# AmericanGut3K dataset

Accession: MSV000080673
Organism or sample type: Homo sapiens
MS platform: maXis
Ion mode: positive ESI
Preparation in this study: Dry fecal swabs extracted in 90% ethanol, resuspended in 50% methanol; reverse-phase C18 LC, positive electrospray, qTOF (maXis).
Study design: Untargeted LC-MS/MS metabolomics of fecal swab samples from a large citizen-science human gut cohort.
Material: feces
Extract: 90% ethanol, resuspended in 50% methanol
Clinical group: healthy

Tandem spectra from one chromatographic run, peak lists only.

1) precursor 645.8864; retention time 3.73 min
80.0517; 89
80.1113; 96
87.0490; 116
89.0590; 973
101.0574; 89
102.0666; 185
124.0799; 111
131.0663; 123
133.0839; 929
146.0935; 96
155.0695; 89
166.0881; 202
177.1112; 888
178.1155; 113
199.1240; 190
221.1378; 347
232.1272; 135
243.1505; 164
251.0747; 96
276.1559; 89
309.1916; 111
320.1826; 176
386.7494; 94
568.8595; 128
593.8563; 195
613.8964; 120
634.8831; 429
635.3868; 361
635.8972; 142
637.3665; 178
637.8694; 214
638.8761; 173
643.4038; 684
643.9064; 342
644.0151; 402
645.8860; 999

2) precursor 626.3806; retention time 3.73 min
89.0583; 62
133.0846; 118
177.1117; 67
221.1395; 63
243.9395; 50
245.9338; 94
246.9235; 45
331.9501; 46
541.0093; 85
622.0330; 47
623.0305; 999
624.0346; 271

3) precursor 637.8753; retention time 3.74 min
87.0417; 140
89.0582; 415
90.0653; 64
115.0777; 49
131.0654; 78
133.0852; 999
144.0765; 106
175.0922; 90
177.1118; 549
188.1021; 100
217.1451; 52
221.1346; 120
243.0576; 53
243.1364; 53
252.1609; 91
276.1588; 53
295.1571; 58
296.1615; 56
297.1497; 47
298.1618; 75
309.1908; 75
339.7120; 75
346.0895; 56
354.2202; 56
457.9657; 52
479.2466; 49
524.0537; 49
529.8395; 67
587.1683; 59
618.8745; 50
626.4039; 68
634.8918; 96
635.3251; 53
635.3970; 64

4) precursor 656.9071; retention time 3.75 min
80.0539; 99
87.0383; 72
89.0585; 999
133.0842; 745
144.0744; 86
177.1099; 360
199.1222; 81
206.0506; 74
208.1256; 170
209.1304; 76
221.1350; 183
243.1490; 242
252.1696; 76
267.1213; 74
306.1477; 84
309.0146; 86
309.1940; 141
334.1476; 74
336.8987; 111
370.1009; 79
435.1041; 99
456.9766; 109
471.8073; 76
534.2227; 81
547.6428; 96
561.6049; 118
643.2739; 79
644.8755; 109
648.4056; 150
648.9083; 237
653.3766; 96
653.5480; 91
653.8694; 81
654.3693; 81
655.3614; 358
656.9022; 96

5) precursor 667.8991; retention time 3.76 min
87.0433; 147
89.0581; 554
117.0924; 80
131.0722; 66
133.0847; 999
134.0865; 104
144.0763; 118
153.0872; 74
155.0977; 161
175.0930; 87
177.1081; 449
193.0569; 76
219.1191; 114
221.1350; 187
241.1863; 71
254.1442; 107
295.6835; 66
305.1661; 69
320.1836; 62
353.2194; 106
482.2809; 67
622.0147; 111
648.4055; 76
656.9114; 441
657.4124; 135
657.9298; 83
659.3921; 270
659.8809; 69
660.4050; 113
665.4214; 886
665.9264; 524
666.3491; 140
667.8979; 817

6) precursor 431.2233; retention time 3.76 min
80.0527; 45
81.0907; 58
89.0576; 134
102.0494; 43
102.0672; 217
117.9924; 25
124.0781; 169
129.0726; 37
133.0844; 197
134.1016; 24
144.0729; 49
146.0926; 33
155.0980; 73
168.1006; 30
176.9849; 58
190.1070; 40
191.0518; 29
199.1220; 27
205.0903; 33
210.9900; 23
221.1401; 72
234.1670; 28
237.0817; 35
242.8545; 25
244.1356; 39
262.0085; 28
265.1768; 43
271.1286; 49
281.0788; 38
331.1756; 28
348.9296; 23
376.8139; 24
404.1126; 35
408.0281; 30
415.2472; 25
431.2243; 999

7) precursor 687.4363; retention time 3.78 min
87.0447; 117
89.0581; 999
124.0790; 117
133.0139; 124
133.0830; 285
144.0726; 175
155.0999; 134
177.1113; 440
188.1034; 120
194.0796; 137
223.0842; 141
235.1687; 96
238.1691; 103
276.1405; 130
282.1236; 103
309.1903; 223
325.0908; 127
340.2151; 103
375.1058; 103
386.8992; 117
436.9704; 100
444.1378; 96
507.2913; 110
526.9409; 110
539.2543; 100
582.0193; 96
613.3429; 124
678.9479; 199
679.4477; 240
679.9138; 230
681.0381; 110
681.4022; 100
681.9064; 127
685.3428; 113
685.8729; 113
687.4338; 755

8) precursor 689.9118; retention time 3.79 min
80.0546; 248
89.0575; 836
117.0895; 261
123.0831; 177
131.0150; 133
133.0844; 999
144.0750; 137
175.0930; 146
177.1132; 579
199.1274; 137
221.1373; 358
233.0677; 199
243.1653; 177
254.1403; 225
257.0459; 133
276.1453; 150
284.1353; 141
295.6947; 150
413.0178; 137
423.1094; 186
435.2223; 177
472.2927; 133
502.8113; 190
537.8112; 141
591.3464; 137
622.0236; 146
670.9111; 133
678.9328; 146
679.4248; 301
679.9360; 212
681.3958; 420
681.8876; 203
687.2550; 146
687.4388; 734
687.9465; 402
688.3821; 159

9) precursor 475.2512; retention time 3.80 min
83.0888; 49
89.0587; 275
102.0635; 43
119.0872; 37
124.0775; 39
126.0442; 42
128.0159; 42
133.0846; 335
144.0776; 155
146.0900; 54
155.0966; 124
166.0885; 57
168.1036; 37
177.1055; 66
196.0858; 39
221.1385; 123
235.7899; 39
237.1231; 51
243.1390; 43
263.1503; 52
282.1922; 36
284.1354; 44
391.7665; 41
402.2068; 38
405.2086; 37
437.2294; 48
444.7804; 36
473.2717; 42
475.2493; 999

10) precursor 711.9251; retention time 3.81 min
87.0425; 156
89.0575; 274
102.0654; 108
114.0616; 114
133.0852; 992
145.0745; 83
166.0775; 166
177.1079; 278
195.1380; 97
222.9408; 101
225.0643; 146
239.1551; 111
265.1645; 87
267.1883; 121
273.6958; 163
274.1777; 118
309.1843; 90
415.6867; 101
429.2615; 90
441.9819; 104
449.2742; 90
647.9758; 90
657.3346; 87
700.9313; 565
701.4429; 173
703.4021; 225
704.4073; 87
709.4517; 524
709.9528; 194
710.3707; 132
711.9293; 999

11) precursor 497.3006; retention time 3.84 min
87.0454; 82
89.0594; 487
90.0633; 88
115.0732; 56
117.0940; 60
124.0803; 158
133.0853; 999
144.0733; 65
155.0949; 93
166.0893; 339
168.1083; 61
175.0984; 56
177.1106; 310
178.1096; 50
188.1032; 114
210.1132; 103
215.1268; 257
216.1282; 53
221.1385; 106
232.1176; 52
232.1410; 66
239.1218; 52
243.1552; 108
254.1397; 112
265.1611; 93
287.1859; 65
295.7108; 55
298.1741; 55
303.1759; 97
327.1885; 63
351.0853; 53
437.2397; 61
477.2822; 65
479.2769; 63
491.2914; 63
495.2645; 55

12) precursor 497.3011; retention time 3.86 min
87.0457; 68
89.0590; 999
102.0678; 106
133.0837; 422
135.0848; 68
144.0777; 146
145.0809; 73
146.0678; 75
146.0933; 134
155.0979; 290
160.0591; 82
168.1072; 198
169.1080; 71
175.0950; 153
177.1125; 587
185.1188; 78
188.1044; 210
199.1283; 163
201.1103; 106
210.1123; 127
215.1275; 971
216.1298; 115
221.1399; 368
234.1409; 75
257.8128; 104
269.8078; 87
276.1577; 73
303.1753; 78
333.0236; 71
349.1866; 87
417.2356; 71
436.2114; 106
479.2750; 170
480.2548; 71
480.2884; 92
484.2995; 71

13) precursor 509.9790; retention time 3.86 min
89.0589; 999
102.0647; 166
111.0715; 166
124.0813; 163
133.0839; 928
134.0865; 90
142.0547; 95
144.0744; 157
146.0928; 130
155.0986; 166
166.0916; 323
175.1129; 163
177.1126; 578
178.1100; 209
188.1043; 402
190.1161; 92
199.1254; 266
207.7910; 109
210.1292; 128
214.1256; 106
215.1302; 261
221.1354; 106
232.1359; 144
234.1451; 111
243.1427; 90
254.1275; 87
265.1638; 90
268.0997; 130
269.1541; 106
291.2011; 92
468.2666; 95
479.2886; 111
487.0503; 84
509.9806; 92

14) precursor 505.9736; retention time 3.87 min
89.0580; 589
102.0089; 48
102.0663; 78
111.0729; 71
124.0813; 206
133.0853; 999
144.0762; 99
146.0963; 119
151.0652; 86
155.0978; 200
159.0997; 59
166.0882; 105
168.1071; 80
175.0947; 49
177.1106; 699
178.1161; 61
188.1035; 160
194.0909; 41
197.0552; 46
199.1223; 112
221.1355; 137
239.8758; 47
254.1457; 84
265.1606; 151
273.1636; 43
283.1747; 100
353.2183; 41
404.8559; 42
503.2835; 42
504.2802; 46
504.3079; 43

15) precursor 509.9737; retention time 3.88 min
80.0528; 142
89.0589; 999
90.0562; 82
107.0896; 110
111.0719; 110
124.0796; 266
133.0839; 794
134.0995; 84
144.0743; 126
155.1004; 360
166.0877; 218
177.1139; 494
186.9671; 92
188.1056; 84
199.1229; 147
208.1331; 129
210.1209; 158
215.1269; 699
216.1294; 150
221.1397; 347
232.1265; 124
239.1413; 105
254.1440; 89
276.1486; 110
283.1794; 108
299.1736; 79
301.7843; 110
309.1814; 97
371.2155; 82
428.2314; 79
438.1190; 79
469.2787; 100
478.7312; 118
479.2828; 97
505.9482; 100
506.9343; 82

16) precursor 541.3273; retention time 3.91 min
89.0605; 703
102.0675; 143
111.0715; 166
115.0726; 76
124.0813; 156
133.0856; 649
144.0750; 188
146.0941; 212
155.0909; 91
159.1050; 99
165.1079; 74
177.1126; 506
187.1540; 82
188.1030; 117
210.1166; 121
211.1003; 71
215.1290; 999
216.1314; 95
221.1404; 402
226.8708; 71
259.1571; 71
265.1419; 71
274.1755; 78
276.1634; 158
277.1646; 71
323.8071; 71
327.2039; 115
343.1415; 76
343.2779; 99
366.2227; 82
369.2095; 82
375.2244; 80
501.2396; 106
523.3124; 298
535.6295; 123
535.9779; 84

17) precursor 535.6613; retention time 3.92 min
80.0463; 58
87.0435; 164
89.0583; 497
115.0819; 65
124.0807; 69
133.0855; 772
144.0743; 60
146.0919; 139
151.0644; 54
155.0976; 266
164.0983; 54
168.1087; 202
177.1130; 999
188.1060; 154
199.1257; 102
201.1656; 58
203.1374; 65
205.0342; 54
210.1146; 117
221.1367; 250
232.1310; 221
241.1626; 79
246.1434; 71
257.8193; 58
265.1609; 54
266.1761; 52
274.1873; 52
279.1416; 71
288.1463; 67
315.1974; 79
355.9023; 58
466.9849; 56
483.7823; 58
512.2633; 62
527.2592; 64
533.2560; 191

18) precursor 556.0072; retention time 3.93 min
80.0544; 81
89.0581; 447
102.0672; 118
111.0728; 77
124.0791; 228
131.0689; 77
133.0870; 548
146.1009; 143
159.9955; 73
164.0502; 73
166.0897; 166
175.0947; 160
177.1098; 334
199.1182; 166
215.0951; 79
215.1277; 999
217.1299; 75
221.1371; 120
237.1391; 77
241.1421; 175
242.1556; 81
243.1536; 160
256.8285; 73
259.1549; 104
276.1606; 77
299.8262; 73
347.2201; 102
353.1959; 87
520.9734; 77
523.3080; 102
524.3190; 156
537.2915; 96
538.6536; 85
541.3274; 108
550.3187; 123
550.6674; 83

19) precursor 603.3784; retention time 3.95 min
87.0416; 49
89.0583; 62
125.0950; 70
133.0859; 196
177.1120; 86
197.1138; 113
215.1269; 999
216.1315; 144
243.1621; 44
259.1524; 344
260.1608; 62
303.1779; 57
567.3312; 200
568.3340; 45
585.3469; 281
586.3564; 104
603.3719; 260

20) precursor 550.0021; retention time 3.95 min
80.0509; 155
87.0459; 79
89.0589; 434
102.0679; 352
113.0545; 76
124.0790; 413
131.0750; 142
133.0858; 999
144.1045; 129
145.0990; 87
146.0932; 181
155.0971; 137
168.1116; 95
177.1097; 665
178.1142; 124
188.1021; 97
190.1216; 74
199.1225; 208
205.1891; 82
207.0625; 92
221.1363; 526
222.1408; 108
243.1508; 158
264.0023; 79
265.1592; 318
298.1580; 76
303.1582; 87
305.8965; 79
309.1956; 200
327.1404; 103
356.1773; 100
390.8301; 76
495.2403; 113
504.3152; 82
507.2787; 84
547.2649; 110

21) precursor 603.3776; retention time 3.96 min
89.0589; 182
177.1098; 97
197.1134; 68
215.1273; 999
216.1293; 68
221.1384; 47
259.1527; 165
303.1811; 55
419.2317; 48
567.3376; 73
585.3599; 67
603.3778; 120

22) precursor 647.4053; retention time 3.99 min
87.0463; 67
89.0583; 74
133.0857; 120
171.0964; 58
177.1178; 66
197.1155; 66
215.1262; 999
216.1322; 154
241.1434; 116
259.1547; 105
303.1797; 131
309.1885; 54
347.2097; 73
435.2491; 45
463.2446; 67
479.2758; 43
504.9680; 46
611.3717; 103
612.3555; 49
629.3766; 231
644.0208; 208
645.0338; 54
647.4097; 126

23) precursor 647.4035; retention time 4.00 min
89.0598; 65
133.0857; 95
177.1102; 56
197.1151; 57
215.1262; 999
216.1278; 135
259.1509; 199
268.0792; 45
303.1779; 203
347.2065; 152
391.2273; 42
611.3642; 68
612.3619; 53
629.3739; 80
630.3766; 59
644.0025; 94
647.3999; 161

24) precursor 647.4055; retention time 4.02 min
80.0547; 50
85.0654; 47
87.0354; 46
89.0577; 121
115.0729; 49
124.0788; 42
133.0850; 163
146.0952; 59
147.0658; 55
166.0941; 40
188.1039; 58
215.1267; 999
216.1333; 92
239.1118; 43
250.8012; 46
259.1085; 43
259.1537; 259
261.1678; 42
279.8158; 55
303.1824; 72
314.2192; 45
323.1486; 45
347.1990; 76
430.9206; 43
461.0620; 40
523.3217; 86
567.3273; 45
611.3665; 101
613.3813; 78
629.3774; 47
630.3707; 83
630.4070; 76
640.7382; 47
644.0084; 200
645.0206; 69
647.4152; 88

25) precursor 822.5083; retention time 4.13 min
89.0617; 206
133.0858; 283
152.9511; 81
159.1072; 81
177.1088; 81
178.1228; 81
209.0222; 78
215.1255; 537
237.1670; 98
241.1421; 84
259.1615; 132
291.1680; 115
303.1803; 132
304.1737; 203
345.0630; 101
345.1516; 108
347.1956; 162
390.2486; 108
417.1353; 111
431.1306; 91
463.0651; 98
488.8867; 115
499.1643; 81
524.0709; 169
526.0468; 88
546.6895; 125
572.0981; 81
581.1273; 95
628.1725; 122
686.3990; 88
715.0911; 81
719.6689; 138
755.1793; 84
785.3696; 81
805.4578; 98
822.5116; 999

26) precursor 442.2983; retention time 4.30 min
89.0614; 77
95.0892; 63
99.0788; 63
119.0849; 61
127.0709; 80
133.0822; 83
143.0654; 47
143.1060; 999
144.1082; 177
144.1353; 66
147.0625; 58
236.1389; 61
249.0930; 66
265.1529; 91
269.9523; 72
271.2014; 47
275.0542; 63
289.9224; 61
298.2051; 83
301.1935; 61
312.1094; 55
323.2316; 69
352.0818; 47
355.0894; 52
360.8251; 52
376.2057; 55
380.8673; 119
381.1510; 72
397.1130; 55
416.8196; 72
425.2392; 52
425.2805; 138
425.3238; 97
426.2664; 72
440.1895; 166
442.3049; 105

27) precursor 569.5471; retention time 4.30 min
80.0543; 102
83.0868; 176
89.0595; 999
102.0671; 166
124.0827; 224
133.0867; 708
144.0745; 96
146.0902; 336
159.1003; 112
161.0617; 99
162.0952; 102
168.1067; 163
177.1129; 227
178.1125; 215
188.1038; 215
199.1218; 224
221.1243; 179
243.1476; 199
263.1479; 157
266.1120; 99
266.1737; 157
271.1519; 106
276.1558; 147
283.1763; 96
299.0970; 118
306.1392; 115
323.8382; 112
324.6724; 109
353.1519; 125
401.2430; 118
433.7027; 135
437.2273; 118
454.2223; 122
459.7965; 109
506.1973; 106
532.6277; 109

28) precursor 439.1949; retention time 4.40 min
77.0351; 67
99.0439; 55
119.0860; 45
143.1068; 52
159.1151; 55
177.1231; 82
185.0910; 55
187.2291; 97
221.0965; 55
235.1143; 67
249.1810; 67
266.1420; 52
267.2046; 62
303.0434; 52
319.1488; 122
367.1468; 57
379.1789; 75
379.2063; 55
381.0871; 52
397.1227; 42
429.2949; 40
437.1894; 90
439.1978; 999

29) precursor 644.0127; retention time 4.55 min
80.0526; 83
89.0588; 186
102.0641; 109
133.0838; 612
146.0902; 215
155.0960; 80
188.1082; 106
201.1244; 96
205.7713; 106
219.1134; 118
280.1902; 83
283.1342; 77
298.6715; 99
328.7190; 96
330.0318; 112
331.9844; 109
365.0591; 77
385.2580; 166
401.4572; 135
417.2837; 86
481.5786; 77
491.5917; 77
525.2834; 125
553.0337; 80
554.9838; 77
565.2683; 106
581.2065; 80
585.2020; 80
606.0654; 102
612.5858; 102
623.0661; 96
641.0037; 230
641.3997; 80
641.8514; 83
642.3990; 147
644.0135; 999

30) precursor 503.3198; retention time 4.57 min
80.9461; 58
81.0332; 78
94.0711; 58
113.0989; 81
131.0823; 101
133.0822; 81
135.0861; 84
201.1265; 120
205.0350; 62
211.1283; 91
235.0206; 78
246.0919; 71
248.9120; 68
261.1520; 62
264.1954; 62
272.1557; 110
272.2086; 88
284.8807; 62
285.0623; 75
322.1674; 78
326.2089; 68
350.8811; 62
359.2024; 78
361.7963; 62
381.1112; 62
387.2439; 58
414.8056; 104
429.2009; 68
448.7381; 110
457.7742; 68
464.6793; 81
478.0630; 81
483.3670; 68
485.3115; 68
500.3721; 62
503.3189; 999

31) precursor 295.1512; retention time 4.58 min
81.0694; 82
95.0836; 89
97.0981; 105
111.0422; 92
133.1006; 66
142.1338; 76
177.1143; 59
178.1259; 69
186.1163; 66
190.0778; 92
220.1434; 69
235.1280; 204
237.1467; 69
293.1725; 63
295.1483; 999

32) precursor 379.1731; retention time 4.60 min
83.0072; 61
87.0446; 134
89.0610; 104
90.9439; 76
99.0776; 64
109.1030; 125
121.0990; 61
133.0948; 73
134.1032; 131
164.1433; 52
169.1190; 73
170.1215; 76
181.0829; 76
181.1439; 85
181.1647; 64
191.0254; 58
195.1160; 67
198.0110; 88
201.1112; 73
228.8958; 64
235.0342; 70
240.1684; 49
241.1485; 64
261.0748; 64
280.9985; 73
283.1812; 73
297.1528; 49
319.1301; 152
321.1675; 110
343.2136; 67
360.1963; 94
362.1368; 58
363.2297; 88
377.2332; 88
379.1693; 999

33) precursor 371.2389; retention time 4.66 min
124.0738; 51
124.1155; 68
143.0861; 70
212.9118; 54
229.9343; 84
237.0964; 60
237.1482; 233
267.1940; 81
269.1696; 65
278.9857; 92
283.8991; 87
285.1205; 46
299.0461; 43
311.9398; 60
326.0530; 68
329.1931; 114
334.9457; 46
336.3878; 43
348.0065; 92
348.9991; 106
351.2224; 62
359.9919; 84
369.2049; 89
369.2265; 138
371.2396; 999

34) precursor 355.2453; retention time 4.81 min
80.9441; 19
97.0602; 18
117.0691; 19
123.0286; 30
134.0853; 14
208.1431; 31
219.1186; 27
239.0880; 25
250.1057; 15
270.0846; 30
278.9400; 19
281.2369; 13
293.1228; 19
297.1631; 21
313.0860; 19
336.1384; 23
350.4211; 13
353.1201; 13
353.1577; 28
353.2330; 21
355.2442; 999

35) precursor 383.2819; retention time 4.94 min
171.1374; 999
172.1404; 139
365.2530; 102

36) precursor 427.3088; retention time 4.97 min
171.1367; 999
172.1415; 75
409.2780; 126
410.2822; 42

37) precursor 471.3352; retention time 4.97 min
171.1371; 999
172.1411; 107
453.3080; 156
454.3085; 47
469.2059; 40
471.3340; 50

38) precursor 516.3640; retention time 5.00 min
133.0846; 44
171.1372; 999
172.1410; 109
497.3320; 170
498.3319; 50
514.3591; 227

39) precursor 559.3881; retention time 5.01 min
89.0590; 44
133.0852; 54
171.1371; 999
172.1408; 110
541.3581; 170
542.3634; 43
559.3899; 101

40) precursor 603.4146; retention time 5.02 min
89.0589; 59
133.0851; 58
171.1371; 999
172.1394; 117
585.3851; 119
603.4144; 124
